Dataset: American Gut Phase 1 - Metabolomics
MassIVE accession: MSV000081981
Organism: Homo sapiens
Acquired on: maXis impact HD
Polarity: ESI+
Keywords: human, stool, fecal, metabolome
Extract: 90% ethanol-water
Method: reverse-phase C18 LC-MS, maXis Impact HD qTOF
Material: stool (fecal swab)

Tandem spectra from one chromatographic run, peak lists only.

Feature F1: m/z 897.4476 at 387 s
mz,intensity
897.4534,100
895.4789,75
837.4169,25
894.5833,18
657.3612,18
778.4048,16
477.3227,12
835.4532,12
717.3702,11
777.3941,11
838.4358,10
593.2283,9
228.2111,9
596.3606,9
835.4124,9
658.3553,9
157.1044,8
428.1831,8

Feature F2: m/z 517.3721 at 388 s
mz,intensity
517.3715,100
515.3125,22
515.8386,11
323.2585,10
330.2097,9
475.3080,8
87.0453,8
515.4023,8
363.1767,7
497.5211,7
335.2060,7
147.0535,6
515.2745,6
133.0857,6
80.9463,5
511.3363,5
514.8193,5
471.2924,5

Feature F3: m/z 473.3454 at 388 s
mz,intensity
473.3429,100
307.1098,13
231.2090,13
217.9562,12
363.1671,12
419.2421,10
376.8221,9
146.1169,9
117.0975,9
226.1258,9
323.2615,8
470.3246,8
227.2079,7
254.8240,7
321.2443,7
175.1308,7
135.0788,6
177.1630,6

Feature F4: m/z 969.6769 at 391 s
mz,intensity
969.6716,100
967.4266,11
965.7162,9
265.1719,6
961.6002,6
303.2323,6
283.2105,6
397.2336,6
91.0555,5
967.4871,5
85.1004,5
191.1065,5
377.2050,5
858.4690,5
133.0853,5
660.8884,5
187.2215,5
252.0973,4

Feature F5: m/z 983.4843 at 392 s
mz,intensity
983.4930,100
981.4993,48
923.4763,23
981.5557,20
861.4557,18
684.3615,17
863.4386,15
300.0533,14
503.2973,13
981.6289,13
849.5570,12
505.3228,12
803.4306,12
204.1104,12
381.2002,12
624.3505,12
169.1017,11
661.2766,11

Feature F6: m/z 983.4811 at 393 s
mz,intensity
983.4889,100
981.5071,46
683.3740,19
923.4592,15
924.4691,13
925.4834,13
743.3980,12
921.4918,11
652.3131,11
623.3858,10
863.4616,10
981.6408,9
203.1839,8
501.3228,8
801.4323,8
787.4620,8
237.1421,7
805.4393,7

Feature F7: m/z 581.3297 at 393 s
mz,intensity
581.3229,100
461.2838,14
521.3016,14
579.3417,14
579.3006,12
522.3135,11
402.2705,10
401.2632,9
241.2147,9
578.2943,8
459.3174,8
552.8357,7
317.1230,6
519.3265,6
143.1081,6
164.9287,6
255.1633,6
87.0428,6

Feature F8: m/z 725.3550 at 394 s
mz,intensity
665.3468,100
723.3984,84
605.3381,57
145.1025,45
663.3494,34
666.3627,34
171.1395,29
216.1931,28
248.1704,28
425.2626,27
423.2013,27
185.1280,26
199.1611,26
242.2814,25
545.3043,25
133.0853,24
221.1338,24
294.7408,24

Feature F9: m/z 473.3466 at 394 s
mz,intensity
473.3462,100
471.2869,13
419.2300,11
471.1990,6
407.9059,6
307.0898,5
424.3157,5
117.0859,5
234.2331,5
260.1778,5
276.1554,5
252.0572,5
470.7972,5
89.0608,5
340.9801,5
359.0395,5
178.1673,4
224.1671,4

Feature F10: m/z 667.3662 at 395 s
mz,intensity
667.3719,100
607.3392,33
547.3203,19
487.3003,15
665.3991,15
608.3456,14
605.3587,13
664.4565,12
548.3291,11
87.0456,11
227.1981,11
632.4310,10
525.2812,9
253.2180,8
545.3328,8
133.0902,8
157.9894,8
367.2549,7

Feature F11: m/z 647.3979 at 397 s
mz,intensity
647.3979,100
645.4004,9
175.1482,9
177.1106,6
471.2880,5
567.3593,5
295.8790,5
201.1635,4
548.1437,4
133.0897,4
640.8764,4
79.0518,4
123.1170,4
87.0417,4
367.1958,4
609.7068,4
234.9760,4
446.2487,4

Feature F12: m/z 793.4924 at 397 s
mz,intensity
793.4966,100
747.4764,9
171.1138,7
789.5500,7
791.5330,6
241.2004,5
506.9040,4
557.2947,4
407.2159,4
407.2490,4
610.3630,4
635.3623,4
221.1187,4
156.0964,4
169.0821,4
392.2339,4
447.2547,4
463.0029,4
